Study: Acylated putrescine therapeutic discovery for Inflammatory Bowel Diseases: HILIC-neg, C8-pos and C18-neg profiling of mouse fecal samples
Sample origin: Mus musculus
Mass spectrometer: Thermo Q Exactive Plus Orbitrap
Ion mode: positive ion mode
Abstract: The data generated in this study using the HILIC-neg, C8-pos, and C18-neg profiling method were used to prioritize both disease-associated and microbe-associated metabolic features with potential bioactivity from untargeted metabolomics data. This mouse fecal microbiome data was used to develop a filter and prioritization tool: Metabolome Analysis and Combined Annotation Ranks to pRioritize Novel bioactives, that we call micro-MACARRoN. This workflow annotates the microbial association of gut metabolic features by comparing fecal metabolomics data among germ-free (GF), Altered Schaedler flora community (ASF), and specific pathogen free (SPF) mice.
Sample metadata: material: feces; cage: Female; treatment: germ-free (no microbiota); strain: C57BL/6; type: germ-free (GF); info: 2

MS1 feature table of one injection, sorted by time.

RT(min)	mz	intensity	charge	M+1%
0.69	323.216	2.5e5	-	-
0.69	309.181	2.5e5	-	-
0.69	400.184	2.3e5	-	-
0.69	272.125	2.3e5	-	-
0.69	294.155	8.4e5	-	-
0.69	303.134	8.1e5	-	-
0.69	324.192	8.1e5	-	-
0.69	324.155	7.5e5	-	-
0.69	263.139	6.6e5	-	-
0.69	239.149	5.9e5	-	-
0.69	319.202	5.2e5	-	-
0.69	244.118	4.5e5	-	-
0.69	334.212	4.0e5	-	-
0.69	257.100	3.7e5	-	-
0.69	377.171	3.4e5	-	-
0.69	326.161	3.1e5	-	-
0.69	307.140	2.8e5	-	-
0.69	439.186	2.8e5	-	-
0.69	625.174	2.7e5	-	-
0.69	267.170	2.4e5	-	-
0.69	317.150	2.4e5	-	-
0.69	272.160	2.3e5	-	-
0.69	370.113	2.3e5	-	-
0.69	320.160	2.2e5	-	-
0.69	315.134	2.2e5	-	-
0.69	611.267	9.7e5	1	25
0.69	565.156	9.3e5	1	22
0.69	449.200	8.6e5	-	-
0.69	367.150	7.5e5	-	-
0.69	498.260	7.3e5	-	-
0.69	362.207	7.1e5	-	-
0.69	326.171	6.5e5	-	-
0.69	388.254	6.2e5	-	-
0.69	507.241	6.1e5	-	-
0.69	326.207	6.1e5	-	-
0.69	350.171	5.6e5	-	-
0.69	344.228	5.6e5	-	-
0.69	476.307	5.6e5	-	-
0.69	298.140	5.4e5	-	-
0.69	246.206	5.0e5	-	-
0.69	304.150	4.9e5	-	-
0.69	357.148	4.9e5	-	-
0.69	320.197	4.7e5	-	-
0.69	358.197	4.6e5	-	-
0.69	296.160	4.5e5	-	-
0.69	649.276	4.4e5	-	-
0.69	344.181	4.3e5	-	-
0.69	391.207	4.2e5	-	-
0.69	564.359	4.1e5	-	-
0.69	332.197	4.0e5	-	-
0.69	237.123	3.9e5	-	-
0.69	349.139	3.9e5	-	-
0.69	444.280	3.9e5	-	-
0.69	394.197	3.8e5	-	-
0.69	346.212	3.8e5	-	-
0.69	364.223	3.8e5	-	-
0.69	366.202	3.7e5	-	-
0.69	357.213	3.4e5	-	-
0.69	260.128	3.2e5	-	-
0.69	474.292	3.2e5	-	-
0.69	341.153	3.1e5	-	-
0.69	371.194	3.1e5	-	-
0.69	618.238	3.1e5	-	-
0.69	540.327	3.1e5	-	-
0.69	455.250	3.0e5	-	-
0.69	335.171	3.0e5	-	-
0.69	393.223	2.9e5	-	-
0.69	396.192	2.9e5	-	-
0.69	425.204	2.9e5	-	-
0.69	390.165	2.9e5	-	-
0.69	286.176	2.8e5	-	-
0.69	369.118	2.8e5	-	-
0.69	608.385	2.8e5	-	-
0.69	455.216	2.7e5	-	-
0.69	503.266	2.6e5	-	-
0.69	372.167	2.6e5	-	-
0.69	387.176	2.6e5	-	-
0.69	361.208	2.5e5	-	-
0.69	446.260	2.5e5	-	-
0.69	389.205	2.4e5	-	-
0.69	343.198	2.4e5	-	-
0.69	287.139	2.4e5	-	-
0.69	629.277	2.3e5	-	-
0.69	305.161	2.2e5	-	-
0.69	277.154	2.2e5	-	-
0.69	270.134	2.2e5	-	-
0.70	505.280	1.3e6	1	25
0.70	518.261	1.2e6	1	36
0.70	430.211	9.2e5	1	41
0.70	359.164	8.8e5	-	-
0.70	488.252	8.7e5	-	-
0.70	321.217	8.6e5	-	-
0.70	247.129	8.5e5	-	-
0.70	297.144	8.3e5	-	-
0.70	473.200	8.2e5	-	-
0.70	502.286	8.1e5	1	26
0.70	391.158	7.7e5	-	-
0.70	521.159	7.3e5	1	30
0.70	339.108	7.0e5	-	-
0.70	435.235	7.0e5	1	28
